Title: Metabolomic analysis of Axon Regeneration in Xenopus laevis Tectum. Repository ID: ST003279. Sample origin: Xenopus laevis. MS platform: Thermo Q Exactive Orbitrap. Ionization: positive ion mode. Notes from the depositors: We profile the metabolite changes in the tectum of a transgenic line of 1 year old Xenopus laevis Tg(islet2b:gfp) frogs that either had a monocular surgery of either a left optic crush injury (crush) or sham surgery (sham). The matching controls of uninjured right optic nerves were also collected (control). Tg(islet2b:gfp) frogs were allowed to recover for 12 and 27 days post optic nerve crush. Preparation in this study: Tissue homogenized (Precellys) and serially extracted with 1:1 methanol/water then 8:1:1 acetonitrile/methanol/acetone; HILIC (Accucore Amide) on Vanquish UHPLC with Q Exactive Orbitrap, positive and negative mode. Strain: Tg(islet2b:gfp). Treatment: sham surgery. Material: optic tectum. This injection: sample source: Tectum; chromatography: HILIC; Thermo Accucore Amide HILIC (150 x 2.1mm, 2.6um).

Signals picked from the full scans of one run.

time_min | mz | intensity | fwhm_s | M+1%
8.79 | 104.107 | 2.6e6 | 3 | 5
8.82 | 104.107 | 1.1e6 | 3 | 12
8.86 | 104.107 | 6.0e6 | 7 | 5
8.86 | 105.042 | 1.1e6 | 3 | 4
9.19 | 104.107 | 5.3e6 | 9 | 0
9.87 | 104.107 | 1.4e6 | 4 | 7
9.87 | 105.042 | 9.2e5 | 7 | -
9.94 | 104.107 | 2.0e6 | 5 | 5
10.83 | 104.107 | 9.6e5 | 4 | 0
11.06 | 104.107 | 1.2e6 | 4 | 9
11.18 | 273.166 | 9.6e5 | 6 | 12
11.60 | 104.107 | 9.7e6 | 9 | 5
11.60 | 102.092 | 2.3e6 | 4 | 5
11.60 | 113.107 | 2.0e6 | 4 | 7
11.60 | 273.166 | 1.8e6 | 4 | 12
11.60 | 313.198 | 1.2e6 | 4 | 16
11.60 | 83.061 | 8.5e5 | 4 | 5
11.81 | 104.107 | 6.4e6 | 4 | 0
11.81 | 113.107 | 1.1e6 | 4 | 6
11.94 | 104.107 | 1.5e6 | 5 | 5
12.01 | 104.107 | 9.1e5 | 7 | -
12.05 | 284.330 | 8.7e5 | 4 | 19
12.14 | 284.330 | 1.4e6 | 4 | 20
12.14 | 104.107 | 8.6e5 | 4 | -
12.22 | 105.042 | 1.8e6 | 3 | 4
12.22 | 113.107 | 8.0e5 | 4 | 6
12.22 | 105.110 | 8.0e5 | 3 | 4
12.24 | 104.107 | 5.3e6 | 4 | 1
12.24 | 74.097 | 8.6e5 | 3 | -
12.49 | 104.107 | 6.6e6 | 6 | 5
12.50 | 104.107 | 3.0e6 | 4 | 12
12.50 | 284.330 | 2.2e6 | 6 | 21
12.56 | 104.107 | 2.0e7 | 4 | -
12.63 | 104.107 | 3.5e7 | 5 | 0
12.63 | 74.097 | 8.6e6 | 4 | 5
12.63 | 284.330 | 6.2e6 | 4 | 20
12.63 | 86.097 | 3.4e6 | 4 | 5
12.63 | 105.042 | 2.3e6 | 4 | 4
12.63 | 105.111 | 1.9e6 | 4 | 2
12.63 | 273.167 | 1.4e6 | 4 | 13
12.63 | 88.112 | 1.1e6 | 4 | 6
12.63 | 298.310 | 1.0e6 | 4 | 20
12.63 | 167.154 | 9.6e5 | 4 | 10
12.63 | 102.128 | 9.2e5 | 4 | 5
12.63 | 332.330 | 9.2e5 | 4 | 27
12.63 | 282.315 | 8.4e5 | 4 | 20
12.70 | 104.107 | 5.4e6 | 5 | 2
12.70 | 74.097 | 1.3e6 | 4 | 4
12.73 | 104.107 | 2.6e6 | 4 | 4
12.82 | 104.107 | 1.8e7 | 4 | 0
12.82 | 284.330 | 2.8e6 | 4 | 19
12.82 | 102.092 | 2.5e6 | 4 | 4
12.82 | 105.042 | 1.8e6 | 4 | 4
12.82 | 86.097 | 1.5e6 | 4 | 6
12.82 | 105.110 | 9.0e5 | 4 | 2
12.82 | 113.107 | 9.0e5 | 4 | 6
12.82 | 83.061 | 8.9e5 | 4 | 5
12.85 | 104.107 | 8.1e5 | 4 | 3
12.90 | 104.107 | 6.6e6 | 6 | 5
12.90 | 74.097 | 1.7e6 | 5 | 4
12.92 | 104.107 | 3.2e6 | 4 | 11
12.97 | 104.107 | 5.0e6 | 8 | 0
13.06 | 104.107 | 2.5e7 | 5 | 5
13.06 | 74.097 | 6.1e6 | 3 | 4
13.06 | 102.092 | 3.8e6 | 3 | 5
13.06 | 284.330 | 3.4e6 | 4 | 20
13.06 | 105.042 | 1.1e6 | 4 | 5
13.06 | 113.107 | 9.9e5 | 4 | 6
13.06 | 88.112 | 9.9e5 | 3 | 7
13.10 | 104.107 | 1.1e6 | 3 | -
13.13 | 74.097 | 1.3e6 | 6 | -
13.15 | 104.107 | 2.7e7 | 4 | 0
13.15 | 74.097 | 5.6e6 | 4 | 5
13.15 | 102.091 | 3.0e6 | 3 | 6
13.15 | 105.042 | 2.0e6 | 6 | 5
13.15 | 105.110 | 1.4e6 | 7 | 2
13.15 | 83.061 | 1.4e6 | 4 | 4
13.15 | 79.990 | 8.4e5 | 3 | 2
13.18 | 104.107 | 2.4e7 | 4 | 0
13.18 | 88.112 | 9.2e5 | 4 | 7
13.22 | 284.330 | 1.1e7 | 4 | 20
13.22 | 74.097 | 2.8e6 | 4 | -
13.22 | 279.093 | 2.8e6 | 4 | 19
13.22 | 167.154 | 2.8e6 | 4 | 10
13.22 | 298.310 | 2.4e6 | 4 | 21
13.22 | 144.982 | 2.3e6 | 4 | 3
13.22 | 113.107 | 2.1e6 | 4 | 7
13.22 | 332.330 | 2.0e6 | 4 | 23
13.22 | 352.182 | 1.9e6 | 4 | 23
13.22 | 282.315 | 1.7e6 | 4 | 21
13.22 | 146.117 | 1.7e6 | 4 | 8
13.22 | 273.166 | 1.4e6 | 4 | 13
13.22 | 324.150 | 1.3e6 | 4 | 20
13.22 | 203.175 | 1.2e6 | 4 | 11
13.22 | 304.299 | 1.2e6 | 4 | 21
13.22 | 300.325 | 1.2e6 | 4 | 21
13.22 | 256.299 | 1.0e6 | 4 | 16
13.22 | 132.102 | 8.4e5 | 4 | 6
13.22 | 118.123 | 8.2e5 | 4 | 5
13.32 | 104.107 | 1.1e7 | 5 | 5
13.32 | 74.097 | 2.9e6 | 6 | 4
13.32 | 284.330 | 1.7e6 | 4 | 20
13.32 | 102.092 | 1.5e6 | 4 | 5
13.39 | 104.107 | 4.9e6 | 6 | 6
13.39 | 284.330 | 3.5e6 | 4 | 20
13.39 | 167.154 | 9.5e5 | 4 | 9
13.39 | 279.093 | 8.6e5 | 4 | 18
13.41 | 104.107 | 1.5e6 | 4 | -
13.46 | 104.107 | 1.4e8 | 4 | -
13.46 | 284.330 | 1.2e7 | 4 | 21
13.46 | 105.042 | 3.9e6 | 4 | 4
13.46 | 102.128 | 3.0e6 | 4 | 6
13.46 | 113.107 | 3.0e6 | 4 | 6
13.46 | 167.154 | 2.7e6 | 4 | 9
13.46 | 298.310 | 2.5e6 | 4 | 18
13.46 | 332.330 | 2.1e6 | 4 | 24
13.46 | 282.315 | 1.8e6 | 4 | 18
13.46 | 146.117 | 1.7e6 | 4 | 7
13.46 | 279.093 | 1.6e6 | 4 | -
13.46 | 203.175 | 1.5e6 | 4 | 9
13.46 | 352.182 | 1.4e6 | 4 | 23
13.46 | 87.100 | 1.3e6 | 4 | -
13.46 | 273.166 | 1.3e6 | 4 | 12
13.46 | 304.299 | 1.3e6 | 4 | 18
13.46 | 75.100 | 1.2e6 | 3 | -
13.46 | 144.982 | 1.2e6 | 4 | -
13.46 | 300.325 | 1.1e6 | 4 | 20
13.46 | 256.299 | 1.0e6 | 4 | 15
13.46 | 324.150 | 9.9e5 | 4 | 20
13.46 | 103.095 | 9.8e5 | 4 | -
13.46 | 118.123 | 9.7e5 | 4 | -
13.46 | 132.102 | 8.5e5 | 4 | -
13.55 | 86.097 | 3.9e6 | 4 | -
13.55 | 102.092 | 2.8e6 | 4 | -
13.55 | 79.990 | 8.1e5 | 4 | -
13.60 | 104.107 | 1.6e8 | 4 | 5
13.60 | 105.042 | 9.6e6 | 3 | -
13.60 | 88.112 | 6.5e6 | 4 | 6
13.60 | 83.061 | 5.5e6 | 5 | -
13.60 | 79.990 | 4.5e6 | 5 | -
13.60 | 167.154 | 3.6e6 | 4 | -
13.60 | 102.128 | 3.4e6 | 7 | -
13.60 | 203.175 | 1.9e6 | 4 | -
13.60 | 87.100 | 1.5e6 | 6 | -
13.60 | 75.100 | 1.4e6 | 4 | -
13.60 | 103.095 | 1.1e6 | 6 | -
13.60 | 100.112 | 8.9e5 | 7 | -
13.60 | 95.061 | 7.9e5 | 6 | -
13.65 | 104.107 | 1.3e8 | 4 | 1
13.65 | 284.330 | 2.3e7 | 4 | 20
13.65 | 105.042 | 7.3e6 | 4 | 5
13.65 | 83.061 | 5.2e6 | 4 | -
13.65 | 298.310 | 5.1e6 | 4 | 22
13.65 | 113.107 | 4.8e6 | 4 | 7
13.65 | 332.330 | 4.7e6 | 4 | 19
13.65 | 279.092 | 3.8e6 | 4 | 20
13.65 | 352.181 | 3.7e6 | 4 | 23
13.65 | 282.315 | 3.6e6 | 4 | 19
13.65 | 146.117 | 3.0e6 | 4 | 10
13.65 | 273.166 | 2.7e6 | 4 | 16
13.65 | 304.299 | 2.5e6 | 4 | 27
13.65 | 300.325 | 2.5e6 | 4 | 21
13.65 | 324.150 | 2.3e6 | 4 | 25
13.65 | 132.102 | 2.1e6 | 4 | -
13.65 | 256.299 | 1.8e6 | 4 | 22
13.65 | 118.123 | 1.8e6 | 4 | -
13.65 | 353.144 | 1.5e6 | 4 | -
13.65 | 263.088 | 1.4e6 | 4 | 17
13.65 | 144.982 | 1.4e6 | 4 | -
13.65 | 313.198 | 1.3e6 | 4 | 15
13.65 | 125.107 | 1.2e6 | 4 | -
13.65 | 360.361 | 1.2e6 | 4 | 29
13.65 | 296.294 | 1.2e6 | 4 | 21
13.65 | 87.092 | 1.1e6 | 4 | -
13.65 | 153.138 | 1.1e6 | 4 | -
13.65 | 217.104 | 1.0e6 | 4 | -
13.65 | 116.107 | 1.0e6 | 6 | 9
13.65 | 130.159 | 9.0e5 | 4 | -
13.65 | 215.125 | 8.8e5 | 4 | 11
13.65 | 576.409 | 8.4e5 | 4 | 27
13.65 | 597.338 | 8.3e5 | 4 | 29
13.65 | 296.242 | 8.3e5 | 4 | 10
13.65 | 119.118 | 8.1e5 | 4 | -
13.65 | 155.144 | 8.1e5 | 4 | -
13.67 | 74.097 | 3.0e6 | 4 | -
13.81 | 104.107 | 1.5e7 | 4 | 6
13.81 | 284.330 | 1.2e7 | 4 | 20
13.81 | 167.154 | 3.0e6 | 4 | 11
13.81 | 298.310 | 2.9e6 | 4 | 19
13.81 | 146.117 | 2.5e6 | 4 | 7
13.81 | 113.107 | 2.4e6 | 4 | 7
13.81 | 332.330 | 2.3e6 | 4 | 27
13.81 | 279.093 | 2.2e6 | 4 | 21
13.81 | 74.097 | 2.0e6 | 4 | 7
13.81 | 282.315 | 1.8e6 | 4 | 19
13.81 | 273.166 | 1.7e6 | 4 | 12
13.81 | 144.982 | 1.6e6 | 4 | 5
13.81 | 102.092 | 1.6e6 | 3 | 6
13.81 | 352.181 | 1.5e6 | 4 | 25
13.81 | 86.097 | 1.5e6 | 3 | 7
13.81 | 203.175 | 1.5e6 | 4 | 9
13.81 | 132.102 | 1.4e6 | 4 | 8
13.81 | 304.299 | 1.3e6 | 4 | 26
13.81 | 300.325 | 1.2e6 | 4 | 20
13.81 | 256.299 | 1.0e6 | 4 | 19
13.81 | 324.150 | 9.6e5 | 4 | 21
13.81 | 118.123 | 9.5e5 | 4 | 8
13.81 | 263.088 | 8.6e5 | 4 | 18
13.85 | 104.107 | 1.1e7 | 5 | 8
13.88 | 104.107 | 1.1e7 | 7 | -
13.88 | 74.097 | 2.6e6 | 4 | 6
13.97 | 95.061 | 1.2e6 | 3 | -
13.99 | 104.107 | 2.2e8 | 3 | 0
13.99 | 284.330 | 4.0e7 | 3 | 18
13.99 | 105.110 | 1.2e7 | 3 | 3
13.99 | 113.107 | 1.1e7 | 3 | 8
13.99 | 167.154 | 1.0e7 | 3 | 12
13.99 | 298.310 | 9.0e6 | 3 | 17
13.99 | 146.117 | 7.6e6 | 3 | 10
13.99 | 332.330 | 7.3e6 | 3 | 25
13.99 | 83.061 | 6.0e6 | 3 | 4
13.99 | 279.093 | 5.9e6 | 3 | 20
13.99 | 282.315 | 5.8e6 | 3 | 21
13.99 | 132.102 | 5.1e6 | 3 | 7
13.99 | 273.166 | 5.0e6 | 3 | 10
13.99 | 352.181 | 4.9e6 | 3 | 21
13.99 | 203.175 | 4.7e6 | 3 | 8
13.99 | 79.990 | 4.3e6 | 3 | -
13.99 | 304.299 | 4.2e6 | 3 | 24
13.99 | 300.325 | 4.1e6 | 3 | 19
13.99 | 144.982 | 4.0e6 | 3 | 4
13.99 | 102.128 | 3.8e6 | 3 | 7
13.99 | 118.123 | 3.5e6 | 3 | -
13.99 | 111.092 | 3.3e6 | 3 | 5
13.99 | 256.299 | 3.3e6 | 3 | 21
13.99 | 324.150 | 3.2e6 | 3 | 23
13.99 | 125.107 | 2.8e6 | 5 | 9
13.99 | 263.088 | 2.6e6 | 3 | 20
13.99 | 353.144 | 2.5e6 | 3 | 27
13.99 | 87.100 | 2.4e6 | 3 | -
13.99 | 296.294 | 2.3e6 | 3 | 22
13.99 | 75.100 | 2.2e6 | 3 | -
13.99 | 360.361 | 2.2e6 | 3 | 21
13.99 | 313.198 | 2.2e6 | 3 | 17
13.99 | 153.138 | 2.1e6 | 3 | -
13.99 | 116.107 | 2.1e6 | 3 | -
13.99 | 217.104 | 2.1e6 | 3 | 7
13.99 | 130.159 | 1.8e6 | 3 | -
13.99 | 139.123 | 1.7e6 | 3 | -
13.99 | 155.144 | 1.7e6 | 3 | -
13.99 | 597.338 | 1.5e6 | 3 | 28
13.99 | 119.118 | 1.5e6 | 3 | -
13.99 | 103.095 | 1.4e6 | 3 | -
13.99 | 215.125 | 1.4e6 | 5 | 7
13.99 | 100.112 | 1.3e6 | 3 | -
13.99 | 196.206 | 1.3e6 | 3 | 15
13.99 | 641.365 | 1.3e6 | 3 | 34
13.99 | 553.312 | 1.2e6 | 3 | 25
13.99 | 312.289 | 1.2e6 | 3 | -
13.99 | 277.113 | 1.2e6 | 3 | 30
13.99 | 576.409 | 1.1e6 | 3 | 31
13.99 | 342.336 | 1.1e6 | 3 | 16
13.99 | 346.309 | 1.1e6 | 3 | 26
13.99 | 141.138 | 1.1e6 | 5 | -
13.99 | 193.133 | 1.1e6 | 3 | -
13.99 | 620.435 | 1.0e6 | 3 | 37
13.99 | 336.273 | 9.9e5 | 3 | -
13.99 | 114.128 | 9.9e5 | 3 | -
13.99 | 308.242 | 9.8e5 | 3 | 18
13.99 | 240.180 | 9.7e5 | 3 | -
13.99 | 685.391 | 9.7e5 | 5 | 41
13.99 | 331.208 | 9.5e5 | 3 | -
13.99 | 305.156 | 9.3e5 | 3 | -
13.99 | 261.130 | 9.3e5 | 3 | -
13.99 | 280.299 | 9.1e5 | 3 | -
13.99 | 532.383 | 8.9e5 | 3 | 44
13.99 | 365.156 | 8.7e5 | 5 | -
13.99 | 270.278 | 8.5e5 | 3 | -
13.99 | 314.304 | 8.4e5 | 3 | -
13.99 | 296.242 | 8.3e5 | 3 | -
13.99 | 729.417 | 7.9e5 | 5 | -
13.99 | 126.128 | 7.9e5 | 3 | -
14.11 | 104.107 | 2.2e8 | 6 | 0
14.11 | 284.330 | 2.0e7 | 3 | 19
14.11 | 105.042 | 1.3e7 | 4 | 3
14.11 | 105.110 | 1.1e7 | 3 | 2
14.11 | 79.990 | 7.4e6 | 4 | 2
14.11 | 113.107 | 6.2e6 | 3 | 6
14.11 | 83.061 | 5.8e6 | 3 | 5
14.11 | 332.330 | 4.3e6 | 3 | 23
14.11 | 298.310 | 4.2e6 | 3 | 24
14.11 | 167.154 | 4.1e6 | 3 | 12
14.11 | 102.128 | 3.8e6 | 4 | 8
14.11 | 279.092 | 3.2e6 | 3 | 14
14.11 | 146.117 | 3.1e6 | 3 | 7
14.11 | 203.175 | 2.9e6 | 3 | 10
14.11 | 282.315 | 2.7e6 | 3 | 22
14.11 | 111.092 | 2.7e6 | 3 | -
14.11 | 352.181 | 2.7e6 | 3 | 25
14.11 | 273.166 | 2.3e6 | 3 | 11
14.11 | 87.100 | 2.3e6 | 3 | -
14.11 | 304.299 | 2.2e6 | 3 | 20
14.11 | 132.102 | 1.9e6 | 3 | -
14.11 | 324.150 | 1.9e6 | 3 | 16
14.11 | 300.325 | 1.8e6 | 3 | 20
14.11 | 256.299 | 1.6e6 | 3 | 14
14.11 | 75.100 | 1.6e6 | 3 | -
14.11 | 263.088 | 1.3e6 | 3 | 20
14.11 | 353.144 | 1.3e6 | 3 | 33
14.11 | 360.361 | 1.2e6 | 3 | 25
14.11 | 118.123 | 1.2e6 | 3 | -
14.11 | 125.107 | 1.2e6 | 3 | 6
14.11 | 313.198 | 1.1e6 | 3 | 12
14.11 | 103.095 | 1.1e6 | 3 | 14
14.11 | 296.294 | 1.1e6 | 3 | -
14.11 | 121.016 | 1.0e6 | 4 | -
14.11 | 144.982 | 9.9e5 | 3 | -
14.11 | 87.092 | 9.3e5 | 4 | -
14.11 | 116.107 | 8.7e5 | 3 | -
14.11 | 100.112 | 8.4e5 | 3 | -
14.11 | 597.338 | 8.2e5 | 3 | 28
14.11 | 312.289 | 8.1e5 | 3 | 15
14.11 | 217.104 | 8.1e5 | 3 | -
14.11 | 553.312 | 8.0e5 | 3 | 32
14.11 | 130.159 | 8.0e5 | 3 | -
14.11 | 95.061 | 7.9e5 | 3 | -
14.11 | 153.138 | 7.8e5 | 3 | -
14.14 | 104.107 | 1.9e7 | 4 | 2
14.14 | 102.091 | 2.1e6 | 4 | -
14.21 | 104.107 | 6.9e6 | 8 | 1
14.23 | 104.107 | 3.5e7 | 3 | 0
14.23 | 284.330 | 1.7e7 | 4 | 20
14.23 | 86.097 | 4.6e6 | 3 | 5
14.23 | 279.093 | 4.2e6 | 4 | 18
14.23 | 298.310 | 3.8e6 | 4 | 19
14.23 | 332.330 | 3.6e6 | 4 | 22
14.23 | 102.092 | 3.5e6 | 3 | 7
14.23 | 352.181 | 2.9e6 | 4 | 22
14.23 | 273.166 | 2.9e6 | 4 | 13
14.23 | 132.102 | 2.8e6 | 4 | -
14.23 | 144.982 | 2.6e6 | 4 | 5
14.23 | 282.315 | 2.6e6 | 4 | 19
14.23 | 203.175 | 2.2e6 | 4 | 11
14.23 | 111.092 | 2.2e6 | 4 | 6
14.23 | 105.111 | 2.1e6 | 4 | 3
14.23 | 304.299 | 1.8e6 | 4 | 25
14.23 | 324.150 | 1.8e6 | 4 | 19
14.23 | 125.107 | 1.8e6 | 4 | 7
14.23 | 300.325 | 1.7e6 | 4 | 18
14.23 | 118.123 | 1.7e6 | 4 | 5
14.23 | 263.088 | 1.5e6 | 4 | 17
14.23 | 217.104 | 1.4e6 | 4 | 10
14.23 | 256.299 | 1.4e6 | 4 | 16
14.23 | 105.042 | 1.4e6 | 4 | -
14.23 | 313.198 | 1.2e6 | 4 | 17
14.23 | 215.125 | 1.2e6 | 4 | 9
14.23 | 353.144 | 1.2e6 | 4 | 24
14.23 | 153.138 | 1.1e6 | 4 | 9
14.23 | 130.159 | 1.1e6 | 4 | 10
14.23 | 116.107 | 1.0e6 | 4 | -
14.23 | 139.123 | 1.0e6 | 4 | -
14.23 | 360.361 | 1.0e6 | 4 | 26
14.23 | 296.294 | 1.0e6 | 4 | 19
14.23 | 88.112 | 9.9e5 | 4 | -
14.23 | 155.144 | 8.7e5 | 4 | -
14.23 | 196.206 | 8.6e5 | 4 | 10
14.23 | 119.118 | 7.8e5 | 4 | -
14.35 | 104.107 | 1.4e6 | 6 | -
14.39 | 104.107 | 4.0e7 | 5 | 0
14.39 | 74.097 | 8.7e6 | 3 | 5
14.39 | 86.097 | 7.7e6 | 3 | 5
14.39 | 113.107 | 4.2e6 | 4 | -
14.39 | 102.092 | 4.2e6 | 4 | 7
14.39 | 105.042 | 2.3e6 | 4 | 3
14.39 | 105.110 | 2.1e6 | 4 | 2
14.39 | 83.061 | 1.9e6 | 4 | 5
14.39 | 79.990 | 1.5e6 | 4 | -
14.39 | 88.112 | 1.4e6 | 4 | 7
14.39 | 352.181 | 1.4e6 | 4 | -
14.39 | 111.092 | 1.2e6 | 4 | 6
14.39 | 324.150 | 9.0e5 | 4 | 20
14.46 | 86.097 | 3.4e6 | 13 | -
14.47 | 104.107 | 8.5e6 | 5 | -
14.51 | 284.330 | 1.0e7 | 4 | 20
14.51 | 113.107 | 5.2e6 | 4 | 9
14.51 | 167.154 | 2.7e6 | 4 | 11
14.51 | 146.117 | 2.6e6 | 4 | 7
14.51 | 298.310 | 2.2e6 | 4 | 18
14.51 | 332.330 | 2.1e6 | 4 | 26
14.51 | 279.093 | 1.9e6 | 4 | 21
14.51 | 273.166 | 1.8e6 | 4 | 15
14.51 | 132.102 | 1.7e6 | 4 | 6
14.51 | 282.315 | 1.4e6 | 4 | 19
14.51 | 203.175 | 1.2e6 | 4 | 10
14.51 | 144.982 | 1.2e6 | 4 | 4
14.51 | 304.299 | 1.1e6 | 4 | 23
14.51 | 300.325 | 9.8e5 | 4 | 20
14.51 | 118.123 | 9.7e5 | 4 | 7
14.51 | 125.107 | 9.0e5 | 4 | 7
14.51 | 263.088 | 8.7e5 | 4 | 17
